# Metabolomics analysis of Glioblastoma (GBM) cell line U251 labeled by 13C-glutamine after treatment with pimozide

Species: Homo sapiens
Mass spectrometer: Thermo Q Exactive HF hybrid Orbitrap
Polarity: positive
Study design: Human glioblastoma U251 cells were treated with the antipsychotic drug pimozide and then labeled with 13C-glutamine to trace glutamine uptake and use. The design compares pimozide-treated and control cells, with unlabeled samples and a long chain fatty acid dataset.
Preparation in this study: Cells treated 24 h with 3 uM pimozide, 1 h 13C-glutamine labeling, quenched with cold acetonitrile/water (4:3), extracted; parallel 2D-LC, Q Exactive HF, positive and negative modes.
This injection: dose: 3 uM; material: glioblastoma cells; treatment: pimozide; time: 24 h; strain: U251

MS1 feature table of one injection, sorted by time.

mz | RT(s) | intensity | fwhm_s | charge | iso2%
484.273 | 357 | 1.9e5 | 2 | - | -
776.916 | 357 | 1.1e6 | 3 | 1 | -
466.264 | 357 | 6.9e5 | 6 | - | -
540.300 | 357 | 3.4e5 | 5 | 1 | -
221.045 | 357 | 2.5e5 | 2 | - | -
602.336 | 357 | 2.1e5 | 3 | - | -
478.263 | 357 | 2.1e5 | 5 | - | -
455.266 | 357 | 2.1e5 | 6 | - | -
408.222 | 357 | 1.8e5 | 3 | - | -
318.190 | 357 | 2.3e5 | 11 | - | -
406.242 | 357 | 2.9e5 | 7 | 1 | -
410.237 | 357 | 2.1e5 | 4 | - | -
586.341 | 357 | 2.1e5 | 5 | 1 | -
452.283 | 357 | 2.1e5 | 3 | - | -
776.415 | 357 | 1.2e6 | 3 | - | -
215.139 | 357 | 4.2e5 | 4 | - | -
198.037 | 357 | 2.2e5 | 5 | - | -
457.138 | 357 | 1.9e5 | 3 | - | -
176.055 | 358 | 2.1e5 | 6 | - | -
777.418 | 358 | 5.0e5 | 3 | 1 | -
345.151 | 358 | 2.5e5 | 6 | - | -
271.115 | 358 | 2.2e5 | 5 | - | -
150.055 | 360 | 1.5e6 | 6 | 1 | -
130.065 | 360 | 3.4e5 | 3 | - | -
169.069 | 360 | 2.0e5 | 6 | - | -
227.079 | 360 | 1.3e6 | 5 | 1 | -
409.186 | 360 | 1.3e6 | 2 | 1 | 9
159.091 | 360 | 1.1e6 | 3 | 1 | -
112.050 | 360 | 6.8e5 | 3 | - | -
249.061 | 360 | 4.7e5 | 4 | - | -
132.081 | 360 | 3.8e5 | 1 | - | -
329.156 | 360 | 3.0e5 | 4 | - | -
431.166 | 360 | 2.5e5 | 2 | - | -
170.060 | 360 | 2.2e5 | 2 | - | -
258.108 | 360 | 7.9e5 | 3 | 1 | -
156.042 | 360 | 2.6e5 | 3 | - | -
146.060 | 360 | 9.6e5 | 3 | 1 | -
144.080 | 360 | 4.7e5 | 3 | - | -
160.075 | 360 | 2.4e5 | 3 | - | -
147.113 | 360 | 2.2e5 | 3 | - | -
60.056 | 361 | 2.0e5 | 6 | - | -
119.083 | 361 | 5.1e5 | 4 | - | -
140.068 | 361 | 1.0e6 | 3 | - | -
241.154 | 361 | 9.3e5 | 19 | - | -
235.165 | 361 | 2.0e5 | 2 | - | -
101.071 | 362 | 9.5e5 | 17 | - | -
438.268 | 362 | 6.5e5 | 7 | - | -
229.154 | 362 | 3.0e5 | 5 | - | -
602.335 | 362 | 2.3e5 | 2 | - | -
540.300 | 362 | 3.7e5 | 5 | - | -
406.242 | 362 | 3.2e5 | 7 | - | -
586.340 | 362 | 2.3e5 | 5 | - | -
175.086 | 363 | 1.1e6 | 3 | 1 | -
466.263 | 363 | 6.8e5 | 6 | 1 | -
468.279 | 363 | 4.0e5 | 6 | - | -
568.330 | 363 | 2.6e5 | 2 | - | -
506.294 | 363 | 1.9e5 | 5 | - | -
176.065 | 363 | 5.2e5 | 2 | - | -
510.289 | 363 | 2.7e5 | 5 | - | -
87.093 | 363 | 2.6e5 | 1 | - | -
380.227 | 363 | 6.6e5 | 8 | - | -
115.075 | 363 | 3.3e5 | 6 | - | -
524.305 | 363 | 3.1e5 | 5 | - | -
80.948 | 363 | 2.2e5 | 1 | - | -
450.269 | 363 | 4.7e5 | 7 | - | -
448.252 | 363 | 3.1e5 | 4 | - | -
436.253 | 363 | 3.5e5 | 7 | - | -
362.216 | 363 | 2.4e5 | 3 | - | -
422.237 | 363 | 1.9e5 | 2 | - | -
528.300 | 364 | 4.8e5 | 5 | 1 | -
154.084 | 364 | 3.4e5 | 2 | - | -
542.315 | 364 | 2.7e5 | 3 | - | -
219.097 | 364 | 1.4e6 | 14 | - | -
366.186 | 364 | 5.0e5 | 2 | - | -
273.048 | 364 | 1.2e6 | 3 | 1 | -
257.074 | 364 | 1.1e6 | 3 | 1 | -
350.191 | 364 | 2.6e5 | 5 | - | -
484.274 | 364 | 1.8e5 | 5 | - | -
189.086 | 364 | 3.4e5 | 5 | - | -
381.187 | 365 | 5.9e5 | 2 | 1 | -
494.295 | 365 | 3.0e5 | 6 | - | -
160.042 | 365 | 2.6e5 | 5 | - | -
60.064 | 365 | 4.7e5 | 10 | - | -
404.226 | 365 | 2.2e5 | 7 | - | -
211.069 | 365 | 1.8e5 | 4 | - | -
454.264 | 365 | 8.4e5 | 6 | 1 | -
512.306 | 365 | 4.3e5 | 6 | - | -
394.243 | 365 | 3.7e5 | 7 | - | -
480.278 | 365 | 2.4e5 | 4 | - | -
439.267 | 365 | 2.4e5 | 4 | - | -
420.258 | 365 | 2.4e5 | 7 | - | -
188.128 | 365 | 2.2e5 | 13 | - | -
452.283 | 365 | 2.1e5 | 4 | - | -
257.053 | 365 | 2.5e5 | 7 | - | -
353.191 | 365 | 7.0e5 | 5 | - | -
139.050 | 366 | 1.5e6 | 3 | - | -
465.168 | 367 | 4.4e5 | 3 | - | -
138.068 | 367 | 2.1e5 | 10 | - | -
186.076 | 367 | 5.5e5 | 5 | - | -
222.097 | 367 | 1.3e6 | 4 | - | -
